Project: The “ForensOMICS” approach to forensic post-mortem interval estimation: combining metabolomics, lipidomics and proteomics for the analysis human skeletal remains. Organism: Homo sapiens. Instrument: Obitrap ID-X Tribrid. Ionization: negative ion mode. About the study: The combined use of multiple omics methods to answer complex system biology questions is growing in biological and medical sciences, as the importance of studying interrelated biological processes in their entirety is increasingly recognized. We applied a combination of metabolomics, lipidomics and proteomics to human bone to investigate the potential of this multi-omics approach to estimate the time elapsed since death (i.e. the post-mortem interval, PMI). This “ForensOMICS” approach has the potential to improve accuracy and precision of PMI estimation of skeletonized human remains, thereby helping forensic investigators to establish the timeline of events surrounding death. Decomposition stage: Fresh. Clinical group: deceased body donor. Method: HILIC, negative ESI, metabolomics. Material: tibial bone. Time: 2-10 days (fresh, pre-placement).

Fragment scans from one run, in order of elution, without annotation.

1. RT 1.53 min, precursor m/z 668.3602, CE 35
dominant (over 20%)	617.961,523.175,294.806,276.778,263.875,238.820,165.196,109.976,105.966

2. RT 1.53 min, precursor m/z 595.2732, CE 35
dominant (over 20%)	416.928,383.819,368.840,231.109,163.004,112.985

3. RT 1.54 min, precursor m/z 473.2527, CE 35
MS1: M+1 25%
dominant (over 20%)	112.985,68.995
intermediate (5 to 20%)	272.006
minor (up to 5%)	411.228,405.219,285.012,152.863

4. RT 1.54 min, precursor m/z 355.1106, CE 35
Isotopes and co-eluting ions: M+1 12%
dominant (over 20%)	126.904,112.985,68.995
intermediate (5 to 20%)	241.118,126.952
minor (up to 5%)	327.094,305.201,274.144,197.128,180.857,177.050,157.989,152.088,118.033,105.011,91.014,65.016

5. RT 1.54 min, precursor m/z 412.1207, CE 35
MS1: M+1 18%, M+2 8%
dominant (over 20%)	112.985,68.995
intermediate (5 to 20%)	401.455,355.839,238.991,126.904

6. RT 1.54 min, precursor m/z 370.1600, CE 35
dominant (over 20%)	126.904,112.985,68.995
intermediate (5 to 20%)	370.160,310.203,241.118,128.035,127.050,126.953,68.941

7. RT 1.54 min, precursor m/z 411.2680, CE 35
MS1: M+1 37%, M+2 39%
dominant (over 20%)	278.799,248.884,245.104,242.285,239.030,202.037,116.985,112.985,104.980

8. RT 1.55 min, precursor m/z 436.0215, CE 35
dominant (over 20%)	419.029,295.094,288.077,239.887,210.025,206.025,183.014,121.934,90.001

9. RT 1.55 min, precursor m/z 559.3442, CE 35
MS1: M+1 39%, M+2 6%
dominant (over 20%)	472.912,447.051,387.916,312.068,286.217,247.208,229.179,112.985,96.982,83.010

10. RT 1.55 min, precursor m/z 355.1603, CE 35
dominant (over 20%)	126.904,112.985,68.995
intermediate (5 to 20%)	355.160,241.118,126.952
minor (up to 5%)	325.303,317.751,209.868,197.128,145.061,132.896

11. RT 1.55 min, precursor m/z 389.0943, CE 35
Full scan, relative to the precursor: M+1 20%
dominant (over 20%)	126.904,112.985,68.995
intermediate (5 to 20%)	275.102,232.973,128.991,125.881,115.096,114.047,113.054

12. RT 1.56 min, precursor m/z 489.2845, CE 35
dominant (over 20%)	112.985,68.995
intermediate (5 to 20%)	453.270,445.762,440.231,379.282,200.108,126.904,75.077

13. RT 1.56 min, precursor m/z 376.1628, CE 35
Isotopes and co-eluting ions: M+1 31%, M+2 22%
dominant (over 20%)	340.186,130.087
intermediate (5 to 20%)	317.690,234.733,209.092,174.999,141.832,113.110,112.985

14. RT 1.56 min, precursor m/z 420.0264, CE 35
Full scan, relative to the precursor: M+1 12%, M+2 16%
dominant (over 20%)	420.026,211.009,208.994,132.996,90.985,90.001
intermediate (5 to 20%)	188.232,126.904,109.108,95.997

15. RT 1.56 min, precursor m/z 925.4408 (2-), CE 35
dominant (over 20%)	925.441,173.407
intermediate (5 to 20%)	1563.486,1329.789,1225.883,983.854,910.421,878.941,856.953,625.316,572.760,325.052,280.272,269.783,259.490,203.784,185.047

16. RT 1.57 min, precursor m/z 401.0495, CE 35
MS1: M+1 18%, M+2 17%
dominant (over 20%)	401.049,241.997,192.032,146.027,126.904,112.985,90.001,74.990,68.995
intermediate (5 to 20%)	346.284,189.922,114.056,108.076,84.969

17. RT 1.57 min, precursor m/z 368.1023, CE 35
dominant (over 20%)	195.055,160.039
intermediate (5 to 20%)	324.092,296.098,261.298,224.075,172.040,112.985,68.918

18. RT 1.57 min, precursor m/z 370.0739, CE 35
dominant (over 20%)	126.904,112.985,68.995
intermediate (5 to 20%)	297.184,291.366,212.882,178.075,130.105,128.035,126.952

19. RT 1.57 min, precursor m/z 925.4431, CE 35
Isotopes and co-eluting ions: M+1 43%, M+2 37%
dominant (over 20%)	818.008,484.245,389.017,341.308,316.746,115.002,98.057

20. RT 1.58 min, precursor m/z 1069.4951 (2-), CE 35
dominant (over 20%)	173.412,173.402
intermediate (5 to 20%)	1925.613,1349.179,1248.348,1069.499,851.270,516.813,407.010,368.300,262.427,245.126,222.927,193.405,189.960

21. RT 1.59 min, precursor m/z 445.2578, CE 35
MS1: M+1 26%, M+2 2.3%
dominant (over 20%)	112.985,68.995
minor (up to 5%)	173.404

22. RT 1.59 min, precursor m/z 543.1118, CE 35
dominant (over 20%)	419.193,394.229,382.064,347.047,284.134,195.055,160.040,121.882,83.034
intermediate (5 to 20%)	369.023,215.755

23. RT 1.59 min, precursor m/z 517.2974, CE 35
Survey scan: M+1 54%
dominant (over 20%)	112.985
intermediate (5 to 20%)	482.295,175.886,98.924

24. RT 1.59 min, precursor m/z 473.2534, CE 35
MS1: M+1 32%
dominant (over 20%)	112.985,68.995
intermediate (5 to 20%)	437.137,164.071
minor (up to 5%)	455.208,83.925,70.946

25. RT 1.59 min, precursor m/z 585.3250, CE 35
dominant (over 20%)	585.326,573.600,489.787,244.123,201.828,187.097,169.152,105.872,97.051

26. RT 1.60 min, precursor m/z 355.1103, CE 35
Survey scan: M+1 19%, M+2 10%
dominant (over 20%)	112.985,68.995
intermediate (5 to 20%)	241.118,126.904
minor (up to 5%)	349.881,197.128,136.886,130.087,126.952,86.004

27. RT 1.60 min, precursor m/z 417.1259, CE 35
dominant (over 20%)	303.133,285.123,112.985
intermediate (5 to 20%)	275.808,189.029,174.043,119.064,104.961,68.995

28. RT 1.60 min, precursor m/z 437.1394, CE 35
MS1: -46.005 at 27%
dominant (over 20%)	336.091,318.082,216.050,112.985,104.970,101.932,94.925,68.995
intermediate (5 to 20%)	375.045,234.061,147.992

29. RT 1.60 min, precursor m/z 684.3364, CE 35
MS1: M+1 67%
dominant (over 20%)	112.985
intermediate (5 to 20%)	493.440,416.353,382.409,360.407,104.967

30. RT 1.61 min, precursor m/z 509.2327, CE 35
dominant (over 20%)	509.233,473.275,330.978,330.003,310.129,213.934,195.113,168.066,164.071,79.071
intermediate (5 to 20%)	452.699,297.944,97.938,94.862

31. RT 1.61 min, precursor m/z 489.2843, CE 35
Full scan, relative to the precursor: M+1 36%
dominant (over 20%)	112.985,68.995
intermediate (5 to 20%)	453.273
minor (up to 5%)	356.091,163.142

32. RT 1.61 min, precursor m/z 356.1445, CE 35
dominant (over 20%)	112.985,68.995
intermediate (5 to 20%)	356.145,338.134,294.800,290.155,252.895,240.133,238.858,222.124,128.035,126.952,115.003,113.988,110.078,104.959,74.008,62.025

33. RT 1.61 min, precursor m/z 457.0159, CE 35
dominant (over 20%)	457.017,212.021,210.025,112.985,90.001,68.995
intermediate (5 to 20%)	301.673,273.024,234.174,208.010,150.988,91.997

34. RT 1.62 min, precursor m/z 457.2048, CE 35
dominant (over 20%)	210.025,112.985,90.001,68.995
intermediate (5 to 20%)	432.501,383.874,381.689,250.148,212.021,208.009,162.168,150.988,130.032,104.982

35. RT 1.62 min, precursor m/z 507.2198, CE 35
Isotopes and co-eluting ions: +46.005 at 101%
dominant (over 20%)	340.068,338.664,173.970,139.105,112.985,108.119,79.960,70.992

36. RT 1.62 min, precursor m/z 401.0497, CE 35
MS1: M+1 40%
dominant (over 20%)	112.985,68.995
intermediate (5 to 20%)	382.181,271.919,241.998,158.846,90.001

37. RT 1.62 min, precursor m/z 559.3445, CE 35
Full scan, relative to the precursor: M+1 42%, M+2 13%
dominant (over 20%)	112.985
intermediate (5 to 20%)	524.283,524.242,113.988
minor (up to 5%)	504.414,161.856,131.162,96.984

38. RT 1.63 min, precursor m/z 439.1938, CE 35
dominant (over 20%)	112.985,96.960,68.995
intermediate (5 to 20%)	260.301,245.801,104.963,76.047,68.035

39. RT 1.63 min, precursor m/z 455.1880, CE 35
dominant (over 20%)	210.025,112.985,90.001,68.995
intermediate (5 to 20%)	391.233,208.010,150.988,117.001
minor (up to 5%)	439.930,419.043,174.023,152.973,147.879,132.011,84.869,74.990

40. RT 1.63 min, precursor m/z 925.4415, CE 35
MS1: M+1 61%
dominant (over 20%)	925.440,571.766,555.988,481.740,422.744,360.441,267.223,265.129
intermediate (5 to 20%)	214.840,151.807,150.024,140.997,131.128,118.834

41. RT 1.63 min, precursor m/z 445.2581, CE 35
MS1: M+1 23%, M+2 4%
dominant (over 20%)	112.985,68.995
minor (up to 5%)	380.975

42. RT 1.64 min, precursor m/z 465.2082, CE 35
dominant (over 20%)	210.025,112.985,90.001
intermediate (5 to 20%)	427.232,308.144,208.010,195.924,181.097,150.988,135.043,133.050,117.001,105.001,74.990,68.995
minor (up to 5%)	300.138,104.959

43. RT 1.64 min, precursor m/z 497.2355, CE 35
dominant (over 20%)	451.229,112.985
intermediate (5 to 20%)	404.328,269.945,121.943,104.977

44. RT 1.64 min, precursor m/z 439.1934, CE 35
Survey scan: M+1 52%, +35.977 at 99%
dominant (over 20%)	112.985,68.995
minor (up to 5%)	397.033,321.176

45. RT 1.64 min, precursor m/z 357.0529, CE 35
dominant (over 20%)	112.985,68.995
minor (up to 5%)	354.903,344.400,311.134,234.088,187.945,68.971,61.052

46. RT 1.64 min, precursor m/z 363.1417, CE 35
dominant (over 20%)	318.978,168.989,118.992
intermediate (5 to 20%)	327.165,297.155
minor (up to 5%)	327.216,309.156,151.088

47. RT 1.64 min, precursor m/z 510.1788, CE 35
dominant (over 20%)	112.985
intermediate (5 to 20%)	505.874,474.276,396.188,394.002,372.452,318.147,306.756,222.217,143.943,104.972

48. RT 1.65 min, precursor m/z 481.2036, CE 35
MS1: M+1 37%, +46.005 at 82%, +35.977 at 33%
dominant (over 20%)	112.985,68.995
intermediate (5 to 20%)	481.206,420.684,306.705,226.020,210.025,168.988,166.947,105.996,94.047,90.001

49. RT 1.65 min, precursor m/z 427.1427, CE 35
dominant (over 20%)	112.985,68.995
intermediate (5 to 20%)	342.978,268.981,158.975,115.920,100.933
minor (up to 5%)	383.226,220.144,175.039,82.004

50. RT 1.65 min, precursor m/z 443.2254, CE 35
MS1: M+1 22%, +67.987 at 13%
dominant (over 20%)	112.985,68.995
minor (up to 5%)	397.217,329.150,265.730,242.885,218.984,216.847,111.008

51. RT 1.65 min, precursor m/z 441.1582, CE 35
dominant (over 20%)	112.985,68.995
minor (up to 5%)	226.092,199.799,186.929,174.892,169.074,154.154,96.960,93.006,84.899

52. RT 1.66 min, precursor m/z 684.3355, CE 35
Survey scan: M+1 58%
dominant (over 20%)	368.974,112.985
intermediate (5 to 20%)	525.908,418.086,168.989,125.154,104.964

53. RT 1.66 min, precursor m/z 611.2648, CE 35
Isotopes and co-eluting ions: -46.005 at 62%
dominant (over 20%)	112.985
intermediate (5 to 20%)	565.304,497.234,225.185,189.818,144.070,129.860,104.949

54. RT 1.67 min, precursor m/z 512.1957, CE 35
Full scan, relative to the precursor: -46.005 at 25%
dominant (over 20%)	112.985
intermediate (5 to 20%)	466.239,451.935,398.204,370.205,168.989,145.182,129.954,101.990
minor (up to 5%)	81.108

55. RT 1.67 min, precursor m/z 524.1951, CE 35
dominant (over 20%)	112.985
intermediate (5 to 20%)	495.025,410.203,397.904,353.789,119.930,71.940

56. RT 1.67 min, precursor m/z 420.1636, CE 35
dominant (over 20%)	112.985,68.995
intermediate (5 to 20%)	331.265,327.165,323.809,151.923,96.960,89.024,85.014

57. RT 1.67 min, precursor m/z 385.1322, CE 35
dominant (over 20%)	112.985,68.995
intermediate (5 to 20%)	361.017,339.166,299.816,279.755,202.787,128.035,117.019,88.001
minor (up to 5%)	105.022,102.064,89.944

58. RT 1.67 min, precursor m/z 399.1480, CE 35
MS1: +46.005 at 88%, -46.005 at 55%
dominant (over 20%)	112.985,68.995
intermediate (5 to 20%)	297.760
minor (up to 5%)	299.976,234.021,225.763,132.066

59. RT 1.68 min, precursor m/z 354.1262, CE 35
dominant (over 20%)	112.985,68.995
minor (up to 5%)	331.349,310.761,249.982,120.976,62.094,61.988

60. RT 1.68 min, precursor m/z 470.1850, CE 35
dominant (over 20%)	424.218,392.191,128.035,112.985,68.995
intermediate (5 to 20%)	451.853,424.188,408.123,396.032,389.244,327.253,254.809,226.154,218.154,187.943,161.203,139.050,130.087

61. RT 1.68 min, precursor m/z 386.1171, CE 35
dominant (over 20%)	340.198,224.139,112.985,68.995
intermediate (5 to 20%)	354.090,340.163,311.859,194.978,192.879,117.019,71.025

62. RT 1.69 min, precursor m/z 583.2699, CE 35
dominant (over 20%)	547.250,537.253,517.240,368.976,250.150,148.901,112.985
intermediate (5 to 20%)	301.272,251.808,195.122,114.109

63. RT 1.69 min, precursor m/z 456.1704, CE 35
dominant (over 20%)	410.239,410.203,112.985
intermediate (5 to 20%)	408.461,396.180,378.177,288.192,240.134,224.103,211.027,171.102,163.911,91.994,68.995

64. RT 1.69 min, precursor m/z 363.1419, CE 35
dominant (over 20%)	318.978,168.989,118.992
intermediate (5 to 20%)	327.166,297.155,61.988
minor (up to 5%)	327.200,318.956,309.155,299.171,279.145,254.077,223.108,184.041,143.046,128.035,127.051,105.028

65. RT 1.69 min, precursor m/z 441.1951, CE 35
dominant (over 20%)	112.985,68.995
intermediate (5 to 20%)	395.191,275.777,191.155,189.777,187.084,164.095,126.903,120.142,117.058,90.054

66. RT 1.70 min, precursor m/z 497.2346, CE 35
dominant (over 20%)	469.278,451.328,451.266,451.229,268.982,241.997,164.071,112.985
intermediate (5 to 20%)	295.221,77.893,73.912

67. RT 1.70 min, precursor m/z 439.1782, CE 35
dominant (over 20%)	393.176,224.092,158.863,127.051,112.985,96.960,68.995
intermediate (5 to 20%)	357.661,89.110,81.945

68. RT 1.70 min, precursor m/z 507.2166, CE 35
dominant (over 20%)	471.234,469.277,442.750,422.711,392.975,342.910,318.978,253.887,226.807,214.133,122.924,112.985,88.105

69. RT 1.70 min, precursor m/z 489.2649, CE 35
dominant (over 20%)	453.277,453.244,158.974,112.985
intermediate (5 to 20%)	408.205,404.974,401.270,222.846,209.136,182.106,137.826,105.020,100.933,68.995

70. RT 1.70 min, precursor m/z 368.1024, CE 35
dominant (over 20%)	324.092,296.097,268.066,224.076,199.045,183.049,160.039
intermediate (5 to 20%)	266.014,264.035,251.998,232.058,195.055,181.034,164.071,156.997,112.985,63.945,61.988

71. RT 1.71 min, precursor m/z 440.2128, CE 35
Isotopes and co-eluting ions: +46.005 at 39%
dominant (over 20%)	112.985,68.995
intermediate (5 to 20%)	407.028,195.912,149.162,73.067

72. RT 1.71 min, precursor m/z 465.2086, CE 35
dominant (over 20%)	210.025,90.001
intermediate (5 to 20%)	461.969,450.380,427.231,168.866,155.030,150.989,117.001,112.985,73.950

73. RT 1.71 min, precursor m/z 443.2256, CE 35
dominant (over 20%)	397.218,342.118,329.678,175.143,112.985,100.933,95.102

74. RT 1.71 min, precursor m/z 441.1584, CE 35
dominant (over 20%)	112.985,68.995
intermediate (5 to 20%)	300.228,270.971,254.810,130.162,110.975,92.024
